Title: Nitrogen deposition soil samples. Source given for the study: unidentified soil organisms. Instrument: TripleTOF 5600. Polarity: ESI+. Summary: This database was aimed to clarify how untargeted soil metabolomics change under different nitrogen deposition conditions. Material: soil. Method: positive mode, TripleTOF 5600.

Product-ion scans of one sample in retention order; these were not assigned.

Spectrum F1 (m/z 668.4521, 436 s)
296.2591:100 279.2287:36 330.3455:23 318.2393:14 278.2577:13 353.2671:11 353.2851:11 330.3268:11 651.4868:10 135.1154:9 371.2675:8 149.1349:5 233.2204:4 57.0716:4 280.2628:3

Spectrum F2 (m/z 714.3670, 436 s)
714.3602:100 296.2686:20 147.0790:19 105.0722:16 318.2418:14 159.0824:10 163.0827:5 133.0657:5

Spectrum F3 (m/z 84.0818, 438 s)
42.0368:100 41.0420:30 43.0569:11 57.9370:9 68.0497:5 41.0265:4

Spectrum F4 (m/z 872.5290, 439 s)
872.5369:100 593.3272:4

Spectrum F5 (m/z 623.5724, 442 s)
308.2964:100 280.2721:62 298.2893:53 291.2704:41 298.2725:35 281.2511:34 198.1840:32 109.1033:20 81.0700:18 263.2409:17 198.2012:14 170.1514:10 326.3051:9 296.2603:9 280.2452:9 165.1628:7 163.1541:7 279.2401:4

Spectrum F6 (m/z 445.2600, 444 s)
445.2551:100 417.1973:58 95.0516:51 107.0888:39 111.0779:30 55.0606:28 133.1039:22 147.1174:12

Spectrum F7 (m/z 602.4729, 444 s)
320.2551:100 305.2123:18 318.2441:10 147.1132:5

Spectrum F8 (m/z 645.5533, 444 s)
320.2564:100 348.2873:87 320.2729:35 347.2156:12 280.2685:9 243.1111:6 348.2230:5 330.1713:5 335.1212:2

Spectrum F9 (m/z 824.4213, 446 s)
483.1783:100 585.2439:94 807.5198:51 451.1597:42 161.0588:42 199.0748:38 323.1387:36 705.3245:35 603.2597:33 687.3289:32 163.0764:28 425.2026:23 291.1014:23 121.0649:22 322.1289:20 131.0500:17 322.2658:16 321.1177:16

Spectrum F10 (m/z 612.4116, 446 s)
298.2772:100 280.2640:55 355.0856:47 163.0764:42 263.2301:36 297.2507:33 283.2368:33 415.3153:25 325.1404:25 133.0648:22 223.0754:17 159.0839:16 357.0758:16 297.2349:14 149.1317:14 117.0919:12 295.2184:10 281.2702:9

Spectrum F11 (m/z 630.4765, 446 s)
630.4833:100 613.4692:32 177.1140:27 89.0624:23 133.0875:20 348.2902:17 415.2563:17 331.1729:14 318.2498:13 243.2294:12 221.1482:8 459.2719:8 320.2611:7 613.4255:5 147.0861:5 109.0998:2

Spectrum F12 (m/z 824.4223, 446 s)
687.3152:100 483.1770:80 585.2518:52 451.1522:42 824.4308:38 199.0767:35 322.1276:27 163.0739:25 807.4944:24 553.2015:23 161.0576:21 179.0685:15 131.0463:8 441.2214:7 161.0690:6 85.0650:6 309.1142:6 424.1909:5

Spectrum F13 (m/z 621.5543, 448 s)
296.2626:100 324.2955:86 308.3037:39 307.2689:39 561.3237:30 308.2885:28 233.2243:23 296.2449:16 309.3140:11 278.2496:11 243.2040:10 243.2181:10 161.1316:8 156.1064:8 291.2613:7 273.2527:7 109.1040:7 298.2775:6

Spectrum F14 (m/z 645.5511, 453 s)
348.2834:100 320.2552:73 349.3122:13 346.2674:10 347.2762:6 558.3277:6 374.2308:3

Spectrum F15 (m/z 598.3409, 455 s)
557.3100:100 511.3044:39 320.2554:39 557.2870:17 545.3939:13 575.3140:13 493.3034:13 280.2645:11 298.2724:8 282.2861:8 281.2747:8 246.2222:7 300.2755:7 513.3243:5 282.2563:5 247.2461:5 299.2789:4 281.2617:4

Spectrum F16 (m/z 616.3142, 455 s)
320.2566:100 575.2864:66 319.2181:15 575.3149:7 593.3013:6 319.2407:3 318.2445:3 513.2667:3 495.2456:3 511.2384:2

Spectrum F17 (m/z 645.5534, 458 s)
348.2857:100 320.2569:90 349.2923:9 347.2814:7 348.2569:5 320.2292:3 319.2393:3 308.3032:3 291.2725:2

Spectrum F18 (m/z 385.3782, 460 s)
60.0841:100 291.2709:88 135.1193:48 109.0989:43 308.2901:36 119.0833:34 81.0751:9

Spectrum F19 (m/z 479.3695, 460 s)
443.3327:100 462.3355:51 165.0911:51 330.2552:43 280.2654:40 182.1277:32 69.0360:26 145.0478:19 81.0732:14 205.1206:11 107.0513:8

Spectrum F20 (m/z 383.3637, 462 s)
319.1961:100 324.2971:90 307.2682:69 60.0831:40 340.2547:24 93.0760:22 341.2458:21 123.1130:20 129.0657:17 81.0694:11 191.1776:11 163.1084:10 79.0539:9 95.0841:9 67.0549:8 81.0750:5

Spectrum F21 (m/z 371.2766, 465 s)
371.2746:100 266.9992:36 73.0483:19 250.9697:15 355.0675:12 308.2826:10 249.0003:8 46.0687:8 281.0521:7 265.0115:6 285.0144:4 335.2885:3 77.0446:3 95.0834:2 91.0530:2 81.0687:2 317.2890:1 98.1025:1

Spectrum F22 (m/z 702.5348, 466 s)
702.5331:100 666.6060:47 684.6061:36 402.3592:20 385.3192:18 666.6365:18 384.3275:16 685.5988:11 666.5716:10 265.1708:9 685.5026:8 685.6395:8 667.5091:7 89.0612:7 401.3578:7 401.3397:6 386.3501:4 385.3399:4

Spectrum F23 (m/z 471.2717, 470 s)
299.2592:100 435.3396:26 83.0873:10 407.3269:9 135.1205:8 243.2273:7 453.2801:7 109.1013:5 215.1807:5 299.2339:4 95.0886:4 137.1344:4 85.1028:4 223.1651:3 205.1936:3 203.1832:3 69.0724:3 133.1008:3

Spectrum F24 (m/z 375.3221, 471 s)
46.0683:100 91.0564:71 71.0889:16

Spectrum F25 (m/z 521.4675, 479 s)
277.2148:100 228.2338:91 294.2465:56 179.1402:44 421.2146:17 127.1143:12 184.0708:11 161.1226:10 151.1105:10 81.0744:10 179.1557:7 107.0900:6 149.0909:3 121.1000:3

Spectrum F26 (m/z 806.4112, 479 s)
483.1790:100 321.1126:91 289.0889:84 585.2456:45 307.0970:29 451.1449:24 423.1742:23 771.5905:23 687.3076:22 277.0856:21 483.2939:18 525.2491:14 391.1471:12 339.1283:11 179.0668:11 279.1078:10 451.1681:9 363.1345:8

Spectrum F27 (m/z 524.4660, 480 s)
228.2336:100 233.2259:43 195.0372:21 279.2355:13 60.0876:12 297.2419:10 279.2188:10 147.1168:9 506.3321:9 94.0274:9 107.0900:8 135.1151:7 279.2420:7 261.2190:6 243.2072:6 243.2199:6 83.0879:5 79.0617:5

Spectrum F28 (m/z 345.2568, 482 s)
156.1373:100 57.0725:96 100.0748:53 41.0426:20 111.0410:8 173.0792:6 55.0555:4 69.0695:2

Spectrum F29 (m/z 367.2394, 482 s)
367.2386:100 349.2961:19 303.2140:12 172.1143:11 116.0526:9 145.1058:8 57.0721:8 93.0717:3 81.0695:3 156.1348:2

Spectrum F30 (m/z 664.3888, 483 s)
664.3804:100 647.3329:22 647.3589:22 351.1555:22 517.2234:20 147.0993:16 103.0782:15 261.2295:14 194.1200:12 320.2587:10 105.0703:9 133.0945:7

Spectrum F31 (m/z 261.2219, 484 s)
93.0695:100 79.0538:63 107.0850:52 81.0719:45 95.0869:44 121.1003:43 243.2160:39 91.0537:38 161.1311:36 105.0706:35 133.1002:35 67.0551:33 119.0865:28 131.0862:27 109.0989:26 117.0763:26 69.0711:18 135.1122:18

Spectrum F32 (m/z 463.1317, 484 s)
281.0529:100 223.0635:50 207.0324:39 266.9995:21 265.0217:20 355.0719:16 371.1045:8 341.0224:7 149.0456:7 73.0533:5 297.0762:5 225.0434:5 297.0904:4 429.0856:3 248.9846:2

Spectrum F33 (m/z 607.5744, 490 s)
336.3269:100 319.3052:37 308.1648:16 301.2869:16 589.4786:11 354.1745:10 589.4116:10 311.2351:9 235.2452:7 337.2378:6 123.1153:6 81.0717:5 572.4404:5 280.2578:5 319.3398:5 308.3038:5 283.0188:4 121.1029:4

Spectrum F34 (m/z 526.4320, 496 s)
327.2021:100 526.4268:85 89.0609:65 133.0860:59 509.3957:30 177.1120:28 45.0367:13 221.1394:13 337.2706:9 283.1718:6 239.1504:5 449.3970:5 509.4267:5 309.1955:4 87.0475:4 57.0732:4 71.0866:3 73.0680:2

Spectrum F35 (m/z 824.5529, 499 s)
545.3091:100 824.5440:27 302.2529:15 261.0416:14 545.3356:9 527.3976:8 285.2785:5 564.5479:5 806.5394:4 173.0767:4 807.4844:3 323.1191:2 545.4050:2 425.2018:2 383.2508:2

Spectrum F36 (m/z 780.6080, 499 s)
280.2628:100 423.3270:35 263.2367:33 483.3425:32 481.3016:27 501.3543:25 441.3319:25 245.2249:22 203.1766:16 465.3382:16 447.3165:14 405.3316:10 481.2685:10 405.3072:9 465.3162:8 249.1870:8 441.3457:8 189.1643:8

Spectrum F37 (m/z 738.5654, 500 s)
315.2328:100 459.3069:30 333.2423:15 415.1794:5 527.2999:4 459.2656:3 323.1921:3 441.3571:3 459.3495:2 125.1312:2 280.2652:2

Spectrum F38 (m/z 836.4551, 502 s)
836.4575:100 313.1689:54 539.2910:22 401.2211:22 313.2718:15 557.2374:12 197.0821:11 99.0812:10 539.3144:9 285.1452:7 557.2977:6 225.1146:6 313.2573:6 280.2631:6 239.2395:6 557.3664:5 801.4720:5 245.2315:5

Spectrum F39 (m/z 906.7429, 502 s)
627.4911:100 348.2383:95 906.7432:22 302.2360:17 587.4889:6 625.5231:3 581.4865:3 853.6021:3 337.1973:2 183.1041:2 280.2737:2

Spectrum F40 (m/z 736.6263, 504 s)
280.2629:100 263.2378:44 245.2282:40 439.3516:34 203.1842:25 411.1997:24 191.1815:22 736.6330:18 411.3555:14 457.2922:11 411.3730:10 205.2005:10 700.4442:9 170.1524:9 457.3783:7 201.1634:7 163.1478:6 147.1228:6

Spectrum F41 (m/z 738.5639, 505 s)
315.2323:100 333.2395:79 459.3072:36 685.4548:8 245.1760:8 703.5391:7 149.1338:5 413.2032:5 307.2706:4 219.2125:4 541.4241:4 191.1090:4 412.2014:3 281.2609:3 264.2427:3 125.1301:2 459.3499:2 199.1067:2

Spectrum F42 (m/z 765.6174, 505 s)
314.2774:100 313.2718:100 486.3680:61 485.3342:48 449.2694:25 280.2640:25 281.2766:23 747.5759:22 315.2213:21 313.2999:18 299.2580:17 263.2454:16 694.4666:16 333.2495:11 748.5262:11 315.2686:11 486.2822:9 486.3227:9

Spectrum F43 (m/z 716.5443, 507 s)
716.5408:100 325.2748:52 503.2993:17 437.2928:14 177.1164:10 221.1411:10 437.2681:8 437.3449:8 699.5334:7 133.0936:7 663.4932:7 89.0647:6 503.3130:6 437.3198:5 107.0870:5 133.0886:3 111.1134:3 97.0985:2

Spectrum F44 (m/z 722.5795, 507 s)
443.3561:100 669.4540:29 280.2753:29 669.4782:27 443.3224:22 425.3064:18 263.2390:12 687.4912:12 623.4641:11 443.1833:9 442.3600:9 425.3297:9 261.1497:7 83.0863:7 223.1505:7 289.2107:6 89.0615:4 197.1339:4

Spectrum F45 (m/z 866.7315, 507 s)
337.1928:100 587.4845:63 327.2910:47 336.1862:45 587.9808:32 447.8586:27 263.2379:19 307.2263:17 279.2533:14 307.7186:13 337.1561:12 261.2330:11 245.2339:10 279.2616:8 448.3468:7 161.1337:6 338.1943:6 541.3066:4

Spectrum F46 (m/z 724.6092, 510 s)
427.3415:100 409.3336:43 724.6022:23 353.3080:8 280.2629:8 263.2361:6 445.3449:4 245.2250:4 445.2979:3 337.2698:3 289.2952:2 335.3047:2 109.1008:2

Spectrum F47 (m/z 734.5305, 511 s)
455.2744:100 455.3541:72 437.3417:63 263.2436:61 455.2305:56 455.3224:48 280.2785:38 401.3568:23 193.1540:21 663.5546:19 280.2613:19 401.3158:15 377.2739:15 269.2354:12 107.0836:12 409.2756:11 147.1136:9 225.1292:8

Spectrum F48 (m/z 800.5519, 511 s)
712.4999:100 550.4483:43 532.4371:21 276.2688:15 800.5604:14 514.4252:12 496.4160:9 694.4844:8 259.2421:6 256.1907:4 478.3929:4 484.4174:4 175.1485:4 220.1701:3 294.2782:3 638.5131:3 238.1789:3 277.2480:3

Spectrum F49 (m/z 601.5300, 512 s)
305.2466:100 322.2704:59 235.1647:6 221.1488:6 583.3745:6 566.4484:6 427.2892:5 177.1633:4 145.1037:4 395.3986:3 81.0697:3 303.2518:3 119.0851:3 213.1572:2 187.1437:2 165.1613:2 161.0951:2 150.0941:2

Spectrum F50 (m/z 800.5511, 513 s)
712.4977:100 550.4472:42 532.4362:17 514.4234:15 276.2699:15 800.5508:13 496.4186:11 259.2401:7 694.4887:6 638.4966:5 256.1905:4 238.1808:3 175.1481:3 220.1686:2 203.1441:2 484.4225:2 478.4009:2

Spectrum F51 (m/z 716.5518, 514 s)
716.5431:100 699.5202:17 133.0855:8 325.2729:8 698.5530:8 89.0612:7 699.5531:7 589.4410:6 699.0637:5 177.1162:4 681.4786:4 503.2959:4 437.3064:4 680.5084:3 285.2768:3 491.3921:3 663.4950:3 221.1417:3

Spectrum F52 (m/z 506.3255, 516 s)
488.3236:100 308.1987:93 456.2952:81 474.3221:66 147.1207:64 93.0693:51 266.1528:49 123.1225:42 187.1477:41 217.1256:33 119.0875:33 474.2914:33 430.2917:31 292.1759:26 290.1562:26 105.0691:23 223.1410:23 94.0297:22

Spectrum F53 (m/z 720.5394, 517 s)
667.4888:100 667.6121:29 720.5336:27 703.6164:22 516.3159:22 667.5967:22 384.3358:17 685.5978:15 385.3384:14 703.6439:13 513.4282:13 403.3627:9 175.1087:7 402.3521:6 131.0792:5 109.0999:4 703.4741:4 671.3691:4

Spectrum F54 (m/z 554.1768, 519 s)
355.0690:100 371.1009:80 266.9987:52 281.0504:49 223.0634:48 207.0331:30 73.0485:14 495.3352:8 297.0835:5 353.9438:5 341.0247:4 251.2067:3 341.0070:3 147.0662:2 265.1373:2 248.9816:2 265.0190:2

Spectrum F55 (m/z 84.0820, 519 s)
42.0375:100 41.0424:40 43.0594:18 57.9381:8 53.0052:2

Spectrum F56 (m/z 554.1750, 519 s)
355.0696:100 371.1007:70 281.0501:43 266.9979:41 223.0637:39 207.0306:23 73.0480:12 341.0189:7 297.0847:6 265.0165:4 250.9667:3 519.3740:3 343.1891:2 147.0695:2 324.9861:2 228.1336:2

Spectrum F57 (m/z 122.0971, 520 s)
122.0951:100 106.0650:39 77.0385:35 79.0542:34 107.0716:25 120.0787:15 53.0413:10 91.0508:6 65.0407:6 51.0235:5 78.0327:5 92.0486:5 81.0692:4 80.0503:4 66.0497:3 67.0404:2 104.0513:2 93.0694:2

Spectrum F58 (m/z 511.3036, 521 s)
256.2638:100 339.2899:14 494.3252:12 476.3172:4 94.0294:3

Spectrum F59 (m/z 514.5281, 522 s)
258.2678:100 257.2643:74 259.2710:37 256.2609:21

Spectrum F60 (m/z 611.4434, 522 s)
565.4390:100 611.4462:55 256.2650:38 310.1810:31 356.1846:23 308.1676:22 356.0612:21 356.3064:18 576.4470:17 355.1929:13 576.4160:11 593.4188:10 170.1188:9 355.0663:9 95.0848:8 583.4293:8 583.4552:8 302.1681:5

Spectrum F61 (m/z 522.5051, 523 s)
394.8716:100 267.2478:61 395.3904:43 522.5032:39 278.2354:38 395.3676:28 394.8882:26 256.2608:21 403.8743:19 433.3620:18 505.3159:10 157.0901:5 404.3764:4

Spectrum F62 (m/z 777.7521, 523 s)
522.5038:100 394.8757:53 522.9996:42 256.2645:39 403.8796:18 395.3822:10 267.2513:7 342.3101:6 521.3224:3 404.3835:3 359.3256:3 511.5310:2 404.4084:2 395.3441:2

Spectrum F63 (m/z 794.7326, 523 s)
539.4766:100 567.4402:56 256.2642:48 539.9792:42 411.8526:40 412.3522:16 568.4449:15 411.3442:7 667.1118:5 522.5140:5 257.2622:5 411.3573:5 385.2352:5 394.8762:4 403.8990:4 312.1842:4 758.6205:3 539.3844:3

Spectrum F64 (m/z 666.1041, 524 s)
256.2661:100 410.8554:17 411.2946:15 411.3435:15 410.3551:8 410.2976:8 393.3607:7 393.3327:7 538.5022:6 648.6476:5 283.2278:5 265.2585:5 282.2768:4 83.0883:4 381.3729:4 135.1135:4 411.2547:3 648.6299:3

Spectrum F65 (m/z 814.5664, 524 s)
304.2609:100 278.2468:28 726.5095:13 256.2630:6 564.4516:5 712.4977:5 559.5161:4 276.2687:4 533.4955:3 814.5762:3 546.4554:3 712.5257:2

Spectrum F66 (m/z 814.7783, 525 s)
304.2616:100 278.2478:31 726.5190:12 564.4619:6 545.2531:4 496.4184:4 276.2700:4 550.4394:4 712.5005:4 726.4832:3 727.5222:3 528.4338:3 559.5194:3 713.5187:3 259.2451:2 559.4870:2 712.4692:2

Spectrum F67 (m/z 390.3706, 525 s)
133.0631:100 390.3696:69 107.0471:54 163.0724:41 147.0806:29 130.1566:28 105.0689:24 131.0452:20 373.1886:20 181.0822:16 81.0692:14 145.0641:11 79.0566:10 67.0544:10 91.0560:10 121.0610:10 95.0851:9 128.1384:7

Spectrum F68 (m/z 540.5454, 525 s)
256.2634:100 258.2698:59 257.2667:57 284.2859:29 282.2787:26 283.2817:21 259.2701:14 285.2882:10 265.2532:7 247.2457:7 83.0863:5 267.2633:5 248.2444:4 88.0760:4 121.1030:4 97.1035:4 149.1333:4 523.4152:4

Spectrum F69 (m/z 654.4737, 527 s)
282.2786:100 163.0743:57 373.1918:54 133.0641:48 181.0868:45 265.2476:33 147.0827:20 107.0478:19 173.0803:18 223.1342:16 500.3965:14 163.1450:14 135.1189:13 145.0647:11 207.0991:11 114.0926:10 373.2421:9 195.1020:9

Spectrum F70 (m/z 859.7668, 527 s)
282.2771:100 437.8681:34 578.5056:29 450.8692:27 451.3771:27 592.0117:13 282.2989:12 456.3371:12 450.3899:9 396.3863:8 395.3844:5 247.2371:4 191.1684:4

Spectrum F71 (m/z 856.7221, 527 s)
395.3880:100 413.3992:39 377.3805:24 359.3685:13 575.4540:12 575.5287:9 575.0342:6 575.5520:5 434.3967:4 576.0372:3 434.9042:3 396.3961:2 95.0855:2 311.2956:2

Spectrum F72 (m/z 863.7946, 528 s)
441.8862:100 301.2496:73 582.5177:71 574.5341:38 433.8990:24 442.3843:23 301.7598:22 442.9015:16 583.0170:11 583.0298:10 433.9171:5 582.9944:4 575.0583:4 443.4166:3 442.9260:3

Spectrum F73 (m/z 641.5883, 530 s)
360.3251:100 318.2776:53 276.2302:31 282.2727:6 283.2786:5 588.4744:4 265.2582:3 121.1040:3 623.4291:3 79.0525:2

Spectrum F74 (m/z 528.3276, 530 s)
339.2987:100 475.2839:37 236.1492:14 511.3750:13 155.0144:12 81.0709:8 123.1199:6 95.0842:4 89.0607:4
